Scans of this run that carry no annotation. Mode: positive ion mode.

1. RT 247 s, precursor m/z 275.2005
275.2002  999
147.1167  571
145.1011  344
133.1011  957
119.0856  740
105.0701  776
95.0859  351
93.0702  370
91.0546  441
81.0703  478

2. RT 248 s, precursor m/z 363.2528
345.2418  392
201.1633  417
139.0752  823
119.0855  597
111.0806  999
109.1014  405
107.0857  339
101.0600  369
95.0857  345
93.0703  354

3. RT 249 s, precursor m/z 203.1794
203.1793  999
147.1167  420
133.1011  205
121.1013  205
119.0856  176
109.1014  360
107.0857  309
105.0701  179
95.0858  545
81.0703  200

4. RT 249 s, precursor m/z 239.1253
239.1250  999
197.1332  103
183.1168  100
179.1040  99
109.1013  72
107.0856  88
95.0861  94
89.0599  82
81.0702  195
69.0703  86

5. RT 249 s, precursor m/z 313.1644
253.1432  242
235.1322  164
197.1167  86
179.0704  88
165.0544  209
155.0339  89
153.0546  128
141.0544  999
95.0859  82
85.1016  172

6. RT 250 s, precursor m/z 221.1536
221.1535  323
203.1791  330
161.1323  532
119.0855  348
107.0857  913
105.0700  341
95.0858  332
93.0702  999
81.0703  426
79.0547  320

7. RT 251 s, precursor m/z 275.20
275.2000  869
147.1165  548
133.1010  999
119.0854  780
107.0857  400
105.0700  680
93.0701  380
91.0545  447
81.0702  423
67.0547  290

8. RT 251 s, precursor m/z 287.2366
287.2365  638
269.2253  425
226.2164  361
159.1166  468
119.0854  999
109.1013  373
107.0857  414
105.0702  495
81.0702  425
71.0495  393

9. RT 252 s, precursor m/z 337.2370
277.2150  699
165.1272  570
121.1010  624
107.0856  632
95.0857  728
93.0701  737
83.0859  604
81.0702  999
69.0704  590
67.0545  577

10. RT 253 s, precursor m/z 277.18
137.0595  999
135.1167  261
133.1011  234
121.1013  290
107.0857  422
95.0858  398
93.0702  643
81.0703  507
79.0547  327
67.0548  367

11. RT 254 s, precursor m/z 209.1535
203.9380  696
173.1323  370
151.1114  632
133.1011  999
121.1010  373
117.9597  394
107.0857  871
95.0858  754
81.0704  397
69.0340  393

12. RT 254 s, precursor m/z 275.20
275.2002  991
147.1167  743
145.1011  345
133.1011  999
119.0856  851
107.0857  351
105.0701  884
93.0702  361
91.0546  469
81.0703  480

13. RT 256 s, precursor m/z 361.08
361.0815  233
346.0579  299
345.0558  999
344.0498  128
331.0348  66
330.0644  125
330.0319  204
329.0610  580
314.0372  159
300.0581  77

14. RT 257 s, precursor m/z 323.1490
235.0959  126
203.1063  373
193.0856  161
177.0911  180
175.1119  114
175.0753  999
171.0803  184
147.0799  128
143.0856  244
117.0701  86

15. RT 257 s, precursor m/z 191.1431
191.1428  825
176.0831  304
173.1324  288
173.0961  517
163.1116  533
135.0804  999
133.1013  450
107.0858  642
81.0703  319
69.0341  293

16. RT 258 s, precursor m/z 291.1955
147.0801  256
145.1010  241
135.0804  999
131.0855  239
119.0857  345
109.0650  490
107.0857  266
81.0704  369
79.0547  304
63.9449  267

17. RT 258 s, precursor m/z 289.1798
289.1794  999
271.1690  140
233.1536  89
159.0803  273
147.0802  77
135.0804  99
119.0856  109
79.0547  79
67.0548  78
57.0342  210

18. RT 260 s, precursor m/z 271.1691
271.1689  636
185.0958  127
159.0803  999
135.0800  91
117.0698  82
109.1014  117
83.0495  339
81.0704  81
67.0547  92
55.0549  115

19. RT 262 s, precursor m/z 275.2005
275.1997  944
147.1167  662
133.1011  999
119.0856  884
107.0858  354
105.0700  847
95.0856  353
93.0702  416
91.0544  497
81.0703  420

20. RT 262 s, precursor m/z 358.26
344.0522  999
343.0434  171
329.0282  232
328.0577  560
315.0501  146
313.0343  126
300.0262  87
299.0903  707
299.0566  72
269.0804  172

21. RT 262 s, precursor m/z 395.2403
395.2406  45
335.2180  270
311.1165  486
235.1304  116
182.1536  156
98.0966  999
95.0856  40
83.0107  47
63.9474  63
63.9436  124

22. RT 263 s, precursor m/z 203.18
203.1791  507
161.1322  229
147.1165  999
133.1008  215
119.0855  396
109.1012  133
107.0855  110
105.0699  399
95.0856  195
81.0702  141

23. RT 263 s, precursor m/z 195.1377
135.1166  660
133.1008  381
107.0856  389
95.0857  482
93.0701  712
91.0543  263
81.0702  999
81.0338  378
79.0545  286
67.0547  534

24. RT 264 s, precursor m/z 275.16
275.1614  444
147.1165  994
145.1011  348
133.1009  999
119.0855  898
105.0699  904
95.0859  345
93.0701  446
91.0545  456
81.0702  471

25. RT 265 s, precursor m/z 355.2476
177.1272  999
135.1162  319
133.1011  281
109.1012  334
107.0856  418
95.0857  436
93.0702  612
81.0702  697
79.0546  308
67.0547  559

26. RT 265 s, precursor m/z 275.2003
275.2000  999
149.0958  436
147.1165  739
133.1010  808
119.0855  764
107.0855  413
105.0700  808
93.0702  389
91.0545  454
81.0702  387

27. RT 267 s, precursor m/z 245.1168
245.1171  123
227.1064  871
212.0831  202
209.0959  815
203.1065  210
199.1116  594
187.0752  637
185.0959  999
181.1011  97
175.1116  284

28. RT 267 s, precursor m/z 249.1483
185.1324  43
138.0629  42
137.0596  999
135.0803  45
125.0598  44
111.0442  84
109.0649  72
107.0857  145
81.0703  126
79.0547  88

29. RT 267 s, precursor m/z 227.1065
227.1062  999
212.0827  183
209.0957  651
199.1114  515
185.0957  620
184.0878  121
181.1006  113
171.1162  78
171.0801  130
55.0185  87

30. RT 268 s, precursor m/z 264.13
228.1095  265
227.1061  933
210.0992  196
209.0956  592
203.1062  236
199.1113  571
187.0749  714
186.0991  256
185.0957  999
175.1114  221

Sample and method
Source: Euphorbiaceae
Mass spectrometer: Q-Exactive Plus
Preparation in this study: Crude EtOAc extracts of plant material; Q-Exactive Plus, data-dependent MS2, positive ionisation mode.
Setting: New Caledonia
Extract: ethyl acetate
Method: Q-Exactive Plus, ddMS2, positive mode
Material: plant crude extract
Project: New Caledonian Euphorbiaceae part1
Accession: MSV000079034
